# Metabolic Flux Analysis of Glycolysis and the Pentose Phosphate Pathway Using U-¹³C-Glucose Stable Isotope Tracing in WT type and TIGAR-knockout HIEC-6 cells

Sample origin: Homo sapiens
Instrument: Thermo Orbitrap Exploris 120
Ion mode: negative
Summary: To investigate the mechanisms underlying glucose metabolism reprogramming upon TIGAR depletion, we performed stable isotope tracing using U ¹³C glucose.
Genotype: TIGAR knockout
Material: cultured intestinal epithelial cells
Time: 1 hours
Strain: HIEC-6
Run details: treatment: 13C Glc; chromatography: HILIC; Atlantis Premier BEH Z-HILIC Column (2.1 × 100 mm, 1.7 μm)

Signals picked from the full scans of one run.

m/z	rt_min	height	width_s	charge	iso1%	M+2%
224.0565	0.43	2.1e5	1	-	-	-
272.2312	0.43	1.9e5	4	-	-	-
121.0295	0.44	1.9e6	1	1	6	-
235.1703	0.44	4.5e5	3	-	-	-
708.4457	0.44	2.9e5	4	-	-	-
255.1967	0.44	2.8e5	4	-	-	-
734.4611	0.44	2.1e5	4	-	-	-
311.2228	0.44	2.0e5	4	-	-	-
94.0047	0.44	3.6e5	1	-	-	-
233.1547	0.44	3.2e5	3	1	21	-
271.2279	0.45	1.1e6	4	-	-	-
183.1390	0.45	9.0e5	1	-	-	-
267.1577	0.45	5.8e5	2	-	-	-
225.0720	0.45	5.0e5	2	-	-	-
210.1580	0.45	2.8e5	6	-	-	-
761.5816	0.45	7.3e5	5	1	48	10
759.5657	0.45	4.5e5	5	1	56	-
369.0564	0.45	3.6e5	2	-	-	-
654.3413	0.45	2.3e5	4	1	45	-
117.9287	0.46	1.3e6	11	-	-	-
142.9250	0.46	4.8e5	18	-	-	-
733.5502	0.46	4.0e5	4	1	39	-
241.1809	0.46	3.5e5	3	-	-	-
219.1390	0.46	1.9e5	2	-	-	-
84.9906	0.46	4.6e5	1	-	-	-
277.1448	0.46	4.0e5	2	1	19	-
608.3570	0.46	3.1e5	4	1	40	-
99.9258	0.46	2.8e5	28	-	-	-
146.9660	0.46	2.1e5	8	-	-	-
372.1847	0.46	1.8e5	4	-	-	-
168.9894	0.47	9.1e5	2	-	-	-
630.3413	0.47	6.6e5	5	1	44	-
313.2385	0.47	2.1e5	5	-	-	-
230.9969	0.47	2.0e5	1	-	-	-
160.9357	0.47	1.4e6	1	-	-	-
251.1653	0.47	5.3e5	2	1	17	-
165.8373	0.47	5.1e5	5	-	-	-
253.1421	0.47	3.9e5	2	-	-	-
241.0731	0.47	3.5e5	2	1	14	-
353.0489	0.47	2.8e5	2	1	16	-
163.8403	0.48	5.8e5	6	-	-	-
201.0227	0.48	1.9e5	1	-	-	-
85.0043	0.48	2.8e5	25	-	-	-
120.0316	0.48	2.1e5	32	-	-	-
582.3418	0.48	2.6e5	7	1	27	-
293.1755	0.49	1.7e6	3	1	21	-
236.1054	0.49	9.0e5	2	1	14	-
221.1547	0.49	6.0e5	3	1	15	-
114.9341	0.49	5.9e5	9	-	-	-
135.8948	0.49	5.7e5	2	-	-	-
227.1653	0.49	4.7e5	4	1	19	-
265.1420	0.49	2.1e5	2	-	-	-
393.1010	0.49	2.0e5	2	-	-	-
165.9791	0.49	1.9e5	1	-	-	-
168.9894	0.49	8.9e5	2	-	-	-
273.1272	0.49	4.1e5	5	-	-	-
205.1234	0.49	3.2e5	2	1	19	-
556.3050	0.49	3.0e5	5	-	-	-
127.0505	0.50	6.8e5	1	-	-	-
225.0076	0.50	2.8e5	2	-	-	-
170.0563	0.50	2.8e5	1	-	-	-
554.2893	0.50	1.7e6	6	1	33	4
239.1263	0.50	7.1e5	2	-	-	-
610.2763	0.50	2.9e5	5	1	32	-
530.2784	0.50	2.7e5	5	-	-	-
309.1704	0.50	2.4e5	4	1	28	-
98.9490	0.50	2.3e5	1	-	-	-
239.1653	0.50	2.2e5	8	-	-	-
414.2133	0.51	8.1e5	3	1	20	-
834.5294	0.51	3.0e5	5	1	58	-
215.1652	0.51	2.6e5	3	-	-	-
634.2763	0.51	1.8e5	5	1	34	-
652.1985	0.51	1.9e5	5	1	50	-
213.1496	0.52	1.0e6	4	-	-	-
884.5375	0.52	5.1e5	5	-	-	-
527.2610	0.52	4.6e5	5	-	-	-
628.1985	0.52	3.3e5	5	-	-	-
507.2923	0.52	2.3e5	5	-	-	-
160.9355	0.52	1.7e6	5	-	-	-
172.0404	0.52	2.3e5	2	-	-	-
191.1078	0.52	5.8e5	2	1	15	-
269.1395	0.52	4.9e5	3	1	17	-
147.0816	0.53	2.9e5	2	-	-	-
219.0663	0.53	2.4e5	2	-	-	-
526.2576	0.53	1.6e6	5	-	-	-
885.5499	0.53	8.2e5	4	1	54	16
181.1234	0.53	7.1e5	3	-	-	-
506.2888	0.53	6.5e5	5	-	-	-
480.2732	0.53	6.4e5	4	1	23	-
270.2075	0.53	2.3e5	2	-	-	-
558.3336	0.53	2.2e5	4	-	-	-
285.2071	0.53	1.9e5	4	-	-	-
605.3659	0.53	1.8e5	3	-	-	-
883.5341	0.54	9.5e5	4	-	-	-
508.3409	0.54	6.7e5	4	1	32	-
640.2927	0.54	2.0e5	4	1	43	-
273.1344	0.54	1.9e5	2	-	-	-
538.3513	0.54	1.8e5	4	-	-	-
297.1344	0.54	9.7e5	2	1	16	-
168.9894	0.54	9.4e5	3	1	6	-
129.0558	0.54	7.8e5	2	-	-	-
329.2334	0.54	6.8e5	2	1	23	-
664.3813	0.54	2.5e5	4	1	32	-
662.3652	0.54	2.4e5	4	1	37	-
583.3598	0.54	2.1e5	4	1	35	-
638.2768	0.54	2.0e5	3	-	-	-
602.3465	0.55	1.2e6	3	1	36	-
626.3463	0.55	8.3e5	4	1	35	-
568.3621	0.55	6.2e5	3	1	35	-
201.1496	0.55	6.2e5	2	-	-	-
155.1078	0.55	5.9e5	2	-	-	-
628.3624	0.55	5.8e5	5	1	35	-
604.3626	0.55	5.6e5	3	-	-	-
201.1133	0.55	4.2e5	1	-	-	-
530.3008	0.55	3.8e5	2	1	27	29
566.3464	0.55	3.6e5	3	1	33	-
509.2884	0.55	3.4e5	3	1	28	-
565.3625	0.55	3.1e5	3	-	-	-
125.0972	0.55	2.9e5	1	-	-	-
563.3467	0.55	2.8e5	3	1	38	-
612.2610	0.55	2.8e5	2	1	33	-
256.1918	0.55	2.1e5	2	-	-	-
556.3172	0.55	2.1e5	3	-	-	-
552.3307	0.55	1.5e6	2	1	31	-
464.3146	0.55	8.3e5	2	1	29	-
506.3252	0.55	7.9e5	3	1	30	-
555.2728	0.55	7.4e5	4	1	30	-
225.1496	0.55	7.2e5	3	1	15	-
578.3464	0.55	6.7e5	2	1	34	-
537.3311	0.55	5.5e5	2	1	30	-
540.3308	0.55	4.5e5	2	1	27	-
73.0295	0.55	3.9e5	40	-	-	-
636.3495	0.55	3.7e5	3	1	34	-
243.1602	0.55	3.6e5	2	-	-	-
600.3309	0.55	3.3e5	3	1	35	-
255.1602	0.55	3.2e5	2	-	-	-
167.1078	0.55	2.9e5	2	-	-	-
557.3200	0.55	2.6e5	2	-	-	-
353.0698	0.55	2.5e5	1	-	-	-
335.1477	0.55	2.4e5	1	-	-	-
287.2228	0.55	2.1e5	2	-	-	-
540.3673	0.55	2.0e5	2	1	32	-
258.9723	0.55	1.9e5	1	-	-	-
211.1340	0.56	1.3e6	2	1	11	-
526.2943	0.56	1.3e6	2	1	33	-
436.2833	0.56	1.2e6	2	1	24	-
498.2627	0.56	1.1e6	2	1	25	-
401.0878	0.56	8.2e5	1	1	22	-
462.2991	0.56	7.3e5	2	1	26	-
197.1183	0.56	6.2e5	2	1	14	-
526.3144	0.56	6.2e5	2	1	34	43
365.1176	0.56	5.6e5	1	-	-	-
205.0506	0.56	5.4e5	1	-	-	-
229.1445	0.56	4.5e5	1	-	-	-
165.0557	0.56	4.2e5	1	-	-	-
287.1401	0.56	4.0e5	1	-	-	-
502.2944	0.56	3.5e5	1	1	22	-
241.1446	0.56	3.5e5	2	-	-	-
514.3245	0.56	2.6e5	2	-	-	-
476.2783	0.56	2.6e5	2	-	-	-
149.0608	0.56	2.5e5	1	-	-	-
94.0298	0.56	2.4e5	1	-	-	-
133.0659	0.56	2.1e5	1	-	-	-
409.2362	0.56	2.1e5	1	-	-	-
257.1758	0.56	2.0e5	4	-	-	-
227.1289	0.56	2.0e5	1	-	-	-
267.1602	0.56	1.9e5	2	-	-	-
329.1905	0.56	1.1e6	1	1	17	-
173.1183	0.56	9.1e5	1	-	-	-
285.1262	0.56	9.0e5	2	1	21	-
452.2783	0.56	7.5e5	2	1	29	-
134.0472	0.56	6.1e5	1	-	-	-
172.9914	0.56	5.6e5	1	-	-	-
349.1059	0.56	3.5e5	1	-	-	-
296.0823	0.56	3.3e5	1	-	-	-
100.9336	0.56	2.4e5	4	-	-	-
450.2627	0.56	2.2e5	2	-	-	-
221.0820	0.56	1.9e5	2	-	-	-
181.0506	0.56	1.9e5	1	-	-	-
487.3057	0.56	1.9e5	2	-	-	-
160.9357	0.57	1.3e6	1	-	-	-
193.0974	0.57	7.0e5	1	-	-	-
498.2894	0.57	6.2e5	2	1	25	-
237.0872	0.57	3.1e5	1	-	-	-
380.2207	0.57	2.9e5	3	-	-	-
163.0765	0.57	2.6e5	2	-	-	-
270.1170	0.57	2.2e5	2	-	-	-
333.0915	0.57	6.3e5	2	1	17	-
433.0167	0.57	1.6e6	2	1	21	5
289.1017	0.57	1.3e6	2	1	17	5
389.0269	0.57	1.1e6	2	1	15	6
74.0070	0.57	9.1e5	2	-	-	-
415.0946	0.57	3.9e5	2	1	16	-
418.0691	0.57	3.6e5	2	-	-	-
171.0598	0.57	2.5e5	2	-	-	-
166.0146	0.57	2.2e5	2	-	-	-
146.9659	0.58	2.0e5	2	-	-	-
188.0387	0.58	2.8e5	2	-	-	-
165.8373	0.59	3.5e5	2	-	-	-
201.0255	0.59	1.8e5	24	-	-	-
